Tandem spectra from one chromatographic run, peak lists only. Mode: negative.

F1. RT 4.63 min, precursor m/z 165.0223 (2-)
strong (>30%): 137.024 149.010 165.023
medium (5-30%): 79.957 92.027 93.034 136.017
weak (<5%): 64.970 74.990 87.045 91.022 93.001 94.981 101.061

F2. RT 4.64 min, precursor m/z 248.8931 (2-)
strong (>30%): 61.988 186.906
medium (5-30%): 80.965
weak (<5%): 189.019

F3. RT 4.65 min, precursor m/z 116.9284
strong (>30%): 116.929
medium (5-30%): 99.926

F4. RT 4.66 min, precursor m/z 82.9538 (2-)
strong (>30%): 82.954
weak (<5%): 66.959

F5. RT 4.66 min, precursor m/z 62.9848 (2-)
strong (>30%): 62.985 62.992

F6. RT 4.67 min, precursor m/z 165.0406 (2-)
strong (>30%): 149.009 165.041
medium (5-30%): 79.957 92.027 93.034 94.981 136.016 137.024
weak (<5%): 64.970 74.990 87.045 93.001 101.061

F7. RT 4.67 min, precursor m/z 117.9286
strong (>30%): 117.929
medium (5-30%): 100.926

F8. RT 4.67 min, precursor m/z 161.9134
strong (>30%): 115.921 161.914
medium (5-30%): 61.988

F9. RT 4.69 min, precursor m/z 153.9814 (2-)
strong (>30%): 80.965
medium (5-30%): 79.957 153.982

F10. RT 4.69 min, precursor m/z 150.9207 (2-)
strong (>30%): 61.988 79.957 120.923 136.017 150.921
medium (5-30%): 64.970 87.045 92.027
weak (<5%): 80.965 99.113 99.727 104.928 105.636 106.958 116.611 138.009 141.371 153.475

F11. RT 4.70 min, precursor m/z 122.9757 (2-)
strong (>30%): 79.957 94.981 122.976
weak (<5%): 64.970

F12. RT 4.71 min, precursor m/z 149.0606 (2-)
strong (>30%): 149.061
weak (<5%): 92.027 93.034 105.955 114.936 120.022 121.029

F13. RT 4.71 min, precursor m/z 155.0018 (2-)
strong (>30%): 155.002
medium (5-30%): 83.050 95.050 96.960 113.061 137.061
weak (<5%): 59.013 79.766 80.965 90.733 90.927 96.371 111.045 111.081 122.955 161.217 165.146 165.893

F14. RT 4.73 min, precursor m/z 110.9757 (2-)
strong (>30%): 110.976
medium (5-30%): 79.957
weak (<5%): 80.965 95.952

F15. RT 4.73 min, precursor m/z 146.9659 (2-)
strong (>30%): 61.988

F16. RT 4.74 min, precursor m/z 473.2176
strong (>30%): 59.013

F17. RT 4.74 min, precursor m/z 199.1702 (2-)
strong (>30%): 199.170
medium (5-30%): 170.985
weak (<5%): 96.960 125.988 126.996 169.977

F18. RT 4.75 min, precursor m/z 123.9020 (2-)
strong (>30%): 123.902
weak (<5%): 79.957 80.957 94.981 95.976 95.980

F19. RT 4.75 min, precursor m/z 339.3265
strong (>30%): 339.327
medium (5-30%): 339.200

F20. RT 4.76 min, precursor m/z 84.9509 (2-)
strong (>30%): 84.951
weak (<5%): 68.956

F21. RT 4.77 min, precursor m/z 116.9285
strong (>30%): 116.929
medium (5-30%): 99.926

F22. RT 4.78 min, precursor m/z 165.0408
strong (>30%): 93.034 149.010 165.041
medium (5-30%): 79.957 80.965 121.029 137.024
weak (<5%): 74.990 92.027 93.001 121.066 136.017

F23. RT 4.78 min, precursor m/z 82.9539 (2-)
strong (>30%): 82.954
weak (<5%): 66.959

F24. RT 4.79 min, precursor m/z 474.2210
strong (>30%): 59.013
medium (5-30%): 60.017

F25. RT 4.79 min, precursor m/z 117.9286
strong (>30%): 117.929
medium (5-30%): 100.926

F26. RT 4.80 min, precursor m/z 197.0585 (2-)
strong (>30%): 79.957 94.981
medium (5-30%): 165.023
weak (<5%): 96.960 126.905

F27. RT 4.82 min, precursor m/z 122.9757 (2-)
strong (>30%): 79.957 94.981 122.976
weak (<5%): 59.013 64.970

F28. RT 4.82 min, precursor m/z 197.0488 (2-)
strong (>30%): 197.049
medium (5-30%): 79.957 94.981
weak (<5%): 126.905 165.023

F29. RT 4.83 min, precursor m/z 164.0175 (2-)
strong (>30%): 164.018
weak (<5%): 88.787 114.381

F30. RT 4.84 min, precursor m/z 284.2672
strong (>30%): 284.268

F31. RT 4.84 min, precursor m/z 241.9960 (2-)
strong (>30%): 203.965 218.976 252.021
medium (5-30%): 79.957 140.004 155.989 185.015 197.987 208.007 219.980 237.021 241.997
weak (<5%): 204.969 236.013 238.025 253.024

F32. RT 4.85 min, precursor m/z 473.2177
strong (>30%): 59.013

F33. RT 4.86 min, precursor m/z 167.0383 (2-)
strong (>30%): 167.038
medium (5-30%): 79.957 108.996 151.006
weak (<5%): 56.739 80.965 91.634 105.645 107.561 118.388 119.535 123.545 132.868 142.453 159.699 165.292 184.214 189.398

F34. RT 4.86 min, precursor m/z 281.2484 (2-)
strong (>30%): 281.249
weak (<5%): 79.957 96.960

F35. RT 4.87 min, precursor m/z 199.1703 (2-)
strong (>30%): 199.170
weak (<5%): 91.634 96.960 96.977 125.988 170.986

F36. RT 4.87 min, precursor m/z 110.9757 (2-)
strong (>30%): 110.976
medium (5-30%): 79.957
weak (<5%): 80.965 95.952

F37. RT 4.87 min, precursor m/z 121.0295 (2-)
strong (>30%): 121.029
medium (5-30%): 76.970 93.034
weak (<5%): 92.027

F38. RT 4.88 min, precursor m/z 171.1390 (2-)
strong (>30%): 171.139
medium (5-30%): 79.957
weak (<5%): 76.579 107.050 127.076 134.865 136.862 146.778 149.434 163.823 168.494

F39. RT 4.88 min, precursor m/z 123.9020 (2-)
strong (>30%): 123.902
weak (<5%): 79.957 94.981 95.976 95.984

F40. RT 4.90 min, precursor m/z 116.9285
strong (>30%): 116.929
medium (5-30%): 99.926

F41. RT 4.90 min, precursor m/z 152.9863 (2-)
strong (>30%): 79.957 120.960 152.986
medium (5-30%): 76.970

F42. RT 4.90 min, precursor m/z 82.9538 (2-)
strong (>30%): 82.954
weak (<5%): 66.959

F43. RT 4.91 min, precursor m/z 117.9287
strong (>30%): 117.929
medium (5-30%): 100.926

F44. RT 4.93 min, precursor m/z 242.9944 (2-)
strong (>30%): 79.957 205.962 218.976 220.973 237.021 252.021
medium (5-30%): 142.001 185.016 197.987 203.965 208.008 219.980 238.025 242.995 253.025
weak (<5%): 155.989 198.991 221.977

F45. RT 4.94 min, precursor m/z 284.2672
strong (>30%): 284.268

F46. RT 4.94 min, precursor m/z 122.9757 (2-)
strong (>30%): 79.957 94.981 122.976
weak (<5%): 59.013 64.970

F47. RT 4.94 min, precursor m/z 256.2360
strong (>30%): 256.236

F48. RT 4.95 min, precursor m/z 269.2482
strong (>30%): 269.248
weak (<5%): 207.138

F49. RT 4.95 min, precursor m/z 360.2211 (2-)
strong (>30%): 360.221
weak (<5%): 79.957 80.965 106.981 124.007 326.013

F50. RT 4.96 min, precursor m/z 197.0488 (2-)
strong (>30%): 197.049
medium (5-30%): 79.957 94.981
weak (<5%): 63.660 80.384 82.584 82.961 84.211 95.714 107.063 111.009 117.046 119.725 133.041 134.865 135.763 165.022 186.137

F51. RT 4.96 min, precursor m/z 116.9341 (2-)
strong (>30%): 99.926

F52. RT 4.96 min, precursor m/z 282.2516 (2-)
strong (>30%): 282.252
weak (<5%): 118.116 159.438 174.379 244.764 270.506 296.430 297.098

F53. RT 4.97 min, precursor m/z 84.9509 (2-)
strong (>30%): 84.951
weak (<5%): 68.956

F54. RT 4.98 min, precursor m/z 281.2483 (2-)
strong (>30%): 281.249
weak (<5%): 96.960

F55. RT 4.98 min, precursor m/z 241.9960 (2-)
strong (>30%): 203.965 218.976 237.021 252.021
medium (5-30%): 79.957 140.003 155.989 185.015 197.987 208.007 219.980 241.996
weak (<5%): 80.965 155.014 204.969 235.954 236.014 253.024

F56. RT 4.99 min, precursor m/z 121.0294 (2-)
strong (>30%): 121.029
medium (5-30%): 93.034
weak (<5%): 76.970 92.027

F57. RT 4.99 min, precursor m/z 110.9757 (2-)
strong (>30%): 110.976
medium (5-30%): 79.957
weak (<5%): 80.965 95.952

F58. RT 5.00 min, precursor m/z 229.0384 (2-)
strong (>30%): 96.960 229.039
weak (<5%): 79.957 113.061 122.976

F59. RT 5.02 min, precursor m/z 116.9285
strong (>30%): 116.929
medium (5-30%): 99.926

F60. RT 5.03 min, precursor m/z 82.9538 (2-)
strong (>30%): 82.954
weak (<5%): 66.959

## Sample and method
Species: Mus musculus
Acquired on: Thermo Exactive Plus Orbitrap
Method: HILIC, negative mode
Material: bone marrow-derived macrophages
Genotype: wild type
Treatment: cystine starvation plus LPS
Time: 9 h
Run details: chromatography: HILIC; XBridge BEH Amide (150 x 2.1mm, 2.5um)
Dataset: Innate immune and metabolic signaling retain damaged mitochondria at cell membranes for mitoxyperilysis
